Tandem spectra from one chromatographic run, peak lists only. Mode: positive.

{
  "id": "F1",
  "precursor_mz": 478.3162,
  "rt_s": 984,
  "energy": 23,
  "ms2": [[51.968,48.7],[53.061,66.2],[82.108,54.8],[137.147,56.2],[202.090,100.0],[228.964,77.0],[372.210,52.1]]
}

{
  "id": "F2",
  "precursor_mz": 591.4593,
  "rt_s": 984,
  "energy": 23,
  "ms2": [[397.331,0.5],[591.459,100.0]]
}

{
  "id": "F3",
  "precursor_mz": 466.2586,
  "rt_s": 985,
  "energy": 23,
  "ms2": [[72.080,65.3],[202.145,56.6],[258.178,66.1],[289.086,60.7],[358.247,58.4],[381.167,100.0]]
}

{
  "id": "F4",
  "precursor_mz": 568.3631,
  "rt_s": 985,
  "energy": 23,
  "ms2": [[82.944,13.8],[108.973,14.1],[171.879,11.8],[228.967,31.0],[269.073,13.5],[305.180,11.6],[307.131,12.6],[312.011,14.3],[456.287,11.9],[483.271,100.0],[484.270,12.5]]
}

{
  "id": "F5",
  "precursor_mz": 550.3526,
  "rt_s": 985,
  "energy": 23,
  "ms2": [[76.050,56.3],[81.882,58.3],[126.048,56.1],[219.758,56.0],[228.964,61.1],[495.268,100.0],[543.269,70.2]]
}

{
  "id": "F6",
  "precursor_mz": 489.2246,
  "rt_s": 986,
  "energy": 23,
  "ms2": [[377.188,1.1],[433.251,1.5],[489.225,100.0]]
}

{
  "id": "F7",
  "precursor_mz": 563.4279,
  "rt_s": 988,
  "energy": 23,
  "ms2": [[228.966,0.5],[563.428,100.0]]
}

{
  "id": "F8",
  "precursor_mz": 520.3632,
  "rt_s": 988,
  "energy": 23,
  "ms2": [[73.049,47.0],[76.066,50.6],[152.951,45.0],[228.964,100.0],[266.120,50.0],[512.393,50.0]]
}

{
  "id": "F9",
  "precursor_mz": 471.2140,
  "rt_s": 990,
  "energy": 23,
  "ms2": [[117.846,1.3],[121.162,1.4],[286.045,1.4],[405.320,1.5],[471.214,100.0]]
}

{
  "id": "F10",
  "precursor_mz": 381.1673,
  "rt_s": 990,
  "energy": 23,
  "ms2": [[65.943,0.5],[381.167,100.0]]
}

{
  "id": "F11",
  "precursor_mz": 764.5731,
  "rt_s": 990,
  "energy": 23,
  "ms2": [[85.101,4.8],[96.934,2.7],[102.128,100.0],[193.149,2.4],[202.089,4.4],[248.960,2.4],[348.869,2.3],[354.904,2.4],[399.350,2.5],[491.377,4.2],[492.920,2.6],[534.008,2.5],[551.327,2.6],[575.506,3.3],[607.389,16.4],[663.451,21.7],[708.596,2.2],[716.718,2.5]]
}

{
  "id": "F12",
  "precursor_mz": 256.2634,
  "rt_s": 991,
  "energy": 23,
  "ms2": [[256.263,100.0]]
}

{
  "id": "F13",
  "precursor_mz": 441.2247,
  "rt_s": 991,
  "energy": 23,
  "ms2": [[441.191,4.6],[441.224,100.0],[441.298,3.7]]
}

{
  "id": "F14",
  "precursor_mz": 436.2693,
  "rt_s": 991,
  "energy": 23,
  "ms2": [[100.040,70.6],[106.050,61.8],[168.874,69.1],[219.847,63.6],[228.967,100.0],[245.740,69.8],[339.240,75.1]]
}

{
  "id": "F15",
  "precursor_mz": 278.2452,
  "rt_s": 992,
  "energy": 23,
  "ms2": [[152.185,11.3],[202.078,78.3],[203.082,16.4],[248.206,11.7],[272.136,11.2],[278.246,100.0]]
}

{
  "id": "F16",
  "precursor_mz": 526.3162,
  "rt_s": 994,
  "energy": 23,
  "ms2": [[89.060,6.1],[89.925,6.6],[107.967,19.6],[133.086,5.7],[135.079,5.1],[160.865,5.1],[178.229,4.9],[202.078,23.7],[215.811,5.7],[276.736,5.2],[327.202,7.1],[441.225,100.0]]
}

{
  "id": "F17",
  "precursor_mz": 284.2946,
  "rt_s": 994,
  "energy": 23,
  "ms2": [[284.294,100.0]]
}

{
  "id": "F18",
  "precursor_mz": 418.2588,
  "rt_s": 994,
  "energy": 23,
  "ms2": [[57.909,54.2],[74.035,50.8],[147.895,41.8],[171.787,53.0],[202.090,100.0],[228.959,71.1],[228.972,71.2]]
}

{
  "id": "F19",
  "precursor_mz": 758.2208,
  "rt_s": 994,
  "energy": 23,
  "ms2": [[149.045,13.5],[221.084,22.8],[225.044,7.7],[228.964,7.5],[239.095,24.3],[281.051,50.2],[295.104,8.8],[299.062,100.0],[341.019,19.4],[355.070,47.5],[359.028,22.4],[415.037,36.6],[429.089,65.2],[503.106,50.1],[758.222,10.7]]
}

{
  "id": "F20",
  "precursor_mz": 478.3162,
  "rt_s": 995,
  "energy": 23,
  "ms2": [[66.936,52.9],[88.981,53.9],[202.090,100.0],[316.896,63.5],[346.820,52.1],[357.045,61.0],[380.776,50.1]]
}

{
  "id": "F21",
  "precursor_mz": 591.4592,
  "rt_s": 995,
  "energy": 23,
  "ms2": [[591.458,100.0]]
}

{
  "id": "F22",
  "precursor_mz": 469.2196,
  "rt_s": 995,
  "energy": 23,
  "ms2": [[187.986,1.7],[467.319,1.9],[469.219,100.0]]
}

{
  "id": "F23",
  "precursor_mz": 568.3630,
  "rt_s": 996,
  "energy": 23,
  "ms2": [[69.954,9.0],[107.886,8.7],[107.967,15.1],[202.089,18.6],[228.972,11.1],[262.874,9.6],[436.458,11.1],[483.271,100.0]]
}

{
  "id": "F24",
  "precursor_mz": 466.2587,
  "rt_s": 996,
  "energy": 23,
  "ms2": [[58.970,39.1],[95.994,36.7],[107.967,100.0],[125.000,33.6],[137.909,31.9],[141.097,35.8],[191.248,33.7],[228.971,54.2],[247.819,33.8],[381.169,73.5],[385.394,32.0]]
}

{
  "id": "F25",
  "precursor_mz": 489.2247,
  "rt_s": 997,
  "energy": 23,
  "ms2": [[202.090,0.8],[228.967,0.6],[377.188,0.8],[433.250,1.5],[489.224,100.0]]
}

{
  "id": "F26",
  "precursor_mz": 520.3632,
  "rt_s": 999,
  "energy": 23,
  "ms2": [[88.909,62.0],[130.969,53.4],[202.089,100.0],[256.848,51.5],[271.228,56.6],[284.909,76.6],[285.807,55.5],[315.716,55.6]]
}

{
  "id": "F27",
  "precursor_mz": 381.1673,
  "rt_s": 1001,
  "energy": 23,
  "ms2": [[380.352,1.8],[381.167,100.0],[381.297,7.0],[381.355,2.5]]
}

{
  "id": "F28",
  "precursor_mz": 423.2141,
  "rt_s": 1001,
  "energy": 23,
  "ms2": [[89.060,1.0],[121.041,0.6],[133.086,0.7],[202.090,1.1],[228.972,1.0],[272.004,0.6],[315.783,0.6],[402.141,0.6],[402.995,0.6],[423.214,100.0]]
}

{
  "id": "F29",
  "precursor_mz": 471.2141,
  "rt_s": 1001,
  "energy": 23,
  "ms2": [[98.928,1.5],[103.894,1.3],[180.117,1.4],[202.089,2.5],[237.134,1.5],[367.122,1.7],[409.427,1.5],[409.461,1.3],[415.871,1.4],[471.214,100.0]]
}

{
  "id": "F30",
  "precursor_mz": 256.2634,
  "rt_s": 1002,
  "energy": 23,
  "ms2": [[256.263,100.0]]
}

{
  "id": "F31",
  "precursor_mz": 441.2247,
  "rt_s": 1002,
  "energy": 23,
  "ms2": [[441.191,4.4],[441.224,100.0],[441.297,3.4]]
}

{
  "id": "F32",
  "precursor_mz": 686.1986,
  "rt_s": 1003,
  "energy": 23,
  "ms2": [[73.047,9.6],[84.992,8.1],[102.901,8.3],[221.085,12.1],[228.962,14.1],[295.104,9.5],[343.015,8.4],[355.071,46.6],[356.070,12.2],[357.067,49.3],[359.029,27.8],[360.029,10.8],[361.026,27.8],[429.057,8.5],[429.087,46.8],[430.089,43.1],[431.087,100.0],[566.925,7.4],[639.450,7.9],[686.202,21.0]]
}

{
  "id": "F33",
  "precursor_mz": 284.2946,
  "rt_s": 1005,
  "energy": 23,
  "ms2": [[284.294,100.0]]
}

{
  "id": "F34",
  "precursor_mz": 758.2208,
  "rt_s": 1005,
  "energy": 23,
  "ms2": [[84.054,4.5],[90.064,4.5],[136.144,4.5],[149.045,10.8],[167.056,8.6],[202.089,8.9],[221.085,18.9],[225.043,13.5],[228.967,6.0],[239.096,15.6],[281.051,51.5],[295.085,5.5],[295.103,8.3],[299.062,100.0],[341.019,13.2],[355.070,37.1],[355.833,4.5],[359.029,28.9],[400.428,4.5],[415.037,42.0],[425.931,5.5],[429.089,62.8],[486.879,4.6],[503.108,55.2],[758.223,7.1]]
}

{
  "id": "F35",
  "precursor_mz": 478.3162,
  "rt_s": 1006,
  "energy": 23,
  "ms2": [[62.888,46.8],[115.090,53.0],[154.836,46.9],[202.090,100.0],[228.964,77.1],[262.853,49.6],[369.905,65.2],[381.284,49.8]]
}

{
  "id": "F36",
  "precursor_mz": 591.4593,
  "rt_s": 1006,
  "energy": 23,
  "ms2": [[591.459,100.0]]
}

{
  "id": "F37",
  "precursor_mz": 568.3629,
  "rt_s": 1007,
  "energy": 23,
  "ms2": [[69.892,12.0],[107.967,10.1],[159.116,10.1],[202.090,20.0],[213.270,8.8],[407.144,10.5],[437.125,12.7],[483.272,100.0]]
}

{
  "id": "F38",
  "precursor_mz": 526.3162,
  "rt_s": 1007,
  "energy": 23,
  "ms2": [[75.922,5.2],[83.008,5.6],[85.069,5.5],[107.967,25.6],[133.086,7.1],[202.078,35.1],[203.082,5.1],[214.130,5.5],[327.201,12.9],[410.259,5.1],[410.688,6.5],[441.188,4.6],[441.224,100.0],[441.261,7.8],[442.229,6.3],[457.126,5.6]]
}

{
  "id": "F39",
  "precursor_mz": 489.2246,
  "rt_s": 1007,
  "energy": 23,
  "ms2": [[202.078,2.3],[377.188,0.7],[433.251,1.3],[489.225,100.0]]
}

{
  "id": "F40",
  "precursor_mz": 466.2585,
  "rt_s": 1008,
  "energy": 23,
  "ms2": [[75.106,18.3],[78.934,20.0],[107.967,47.3],[202.078,100.0],[231.775,15.6],[298.191,18.7],[355.721,17.9],[381.167,46.8]]
}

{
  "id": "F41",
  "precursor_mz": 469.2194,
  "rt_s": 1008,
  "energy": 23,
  "ms2": [[137.153,2.0],[176.878,1.8],[182.067,1.8],[202.078,12.2],[228.965,1.8],[399.227,1.8],[437.843,1.7],[469.220,100.0]]
}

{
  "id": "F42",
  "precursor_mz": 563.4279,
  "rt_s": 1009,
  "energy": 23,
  "ms2": [[202.078,2.8],[563.427,100.0]]
}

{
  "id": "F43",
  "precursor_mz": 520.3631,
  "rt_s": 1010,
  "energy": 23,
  "ms2": [[65.026,57.1],[124.113,59.1],[133.045,56.6],[134.959,65.6],[188.089,54.8],[228.968,100.0],[235.875,56.0],[429.816,68.8],[442.025,57.8]]
}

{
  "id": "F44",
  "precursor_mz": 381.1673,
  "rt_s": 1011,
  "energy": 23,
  "ms2": [[380.352,1.3],[381.167,100.0],[381.298,7.3],[381.329,0.8],[381.356,2.5]]
}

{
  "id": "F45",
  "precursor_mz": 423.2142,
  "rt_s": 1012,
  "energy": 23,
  "ms2": [[89.060,0.7],[133.086,0.8],[212.808,0.7],[228.969,1.1],[377.279,0.6],[423.214,100.0]]
}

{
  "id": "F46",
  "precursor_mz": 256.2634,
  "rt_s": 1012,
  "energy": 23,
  "ms2": [[256.263,100.0]]
}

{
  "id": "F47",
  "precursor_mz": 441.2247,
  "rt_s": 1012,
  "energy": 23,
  "ms2": [[441.224,100.0],[441.298,3.4]]
}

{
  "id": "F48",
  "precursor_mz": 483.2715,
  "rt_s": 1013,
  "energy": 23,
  "ms2": [[63.040,4.0],[74.016,3.8],[88.953,5.0],[93.117,3.9],[107.967,41.0],[133.086,9.4],[168.926,4.3],[177.113,4.4],[183.820,4.0],[228.961,5.1],[228.972,5.8],[229.217,5.0],[261.173,3.7],[273.242,4.8],[301.865,4.6],[327.200,4.7],[373.823,4.1],[399.177,100.0],[400.182,5.3],[467.357,9.9]]
}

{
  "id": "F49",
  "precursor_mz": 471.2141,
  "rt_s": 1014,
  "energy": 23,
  "ms2": [[82.945,1.5],[83.967,1.3],[115.024,1.4],[324.382,1.5],[354.913,1.4],[360.904,1.5],[432.162,1.3],[471.214,100.0]]
}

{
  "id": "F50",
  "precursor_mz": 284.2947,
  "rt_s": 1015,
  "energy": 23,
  "ms2": [[284.294,100.0]]
}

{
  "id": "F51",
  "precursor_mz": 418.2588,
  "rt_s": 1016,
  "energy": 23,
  "ms2": [[69.953,55.7],[123.134,50.0],[154.812,51.4],[163.116,53.6],[228.959,60.1],[228.971,100.0],[288.945,50.5],[418.258,83.7]]
}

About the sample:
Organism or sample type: Homo sapiens
Instrument: Thermo Orbitrap Exploris 240
Treatment: HCMV infection (TB40/E-GFP)
Time: 48 hours post infection
Material: cultured fibroblast cells
Strain: HFF-hTERT fibroblasts
This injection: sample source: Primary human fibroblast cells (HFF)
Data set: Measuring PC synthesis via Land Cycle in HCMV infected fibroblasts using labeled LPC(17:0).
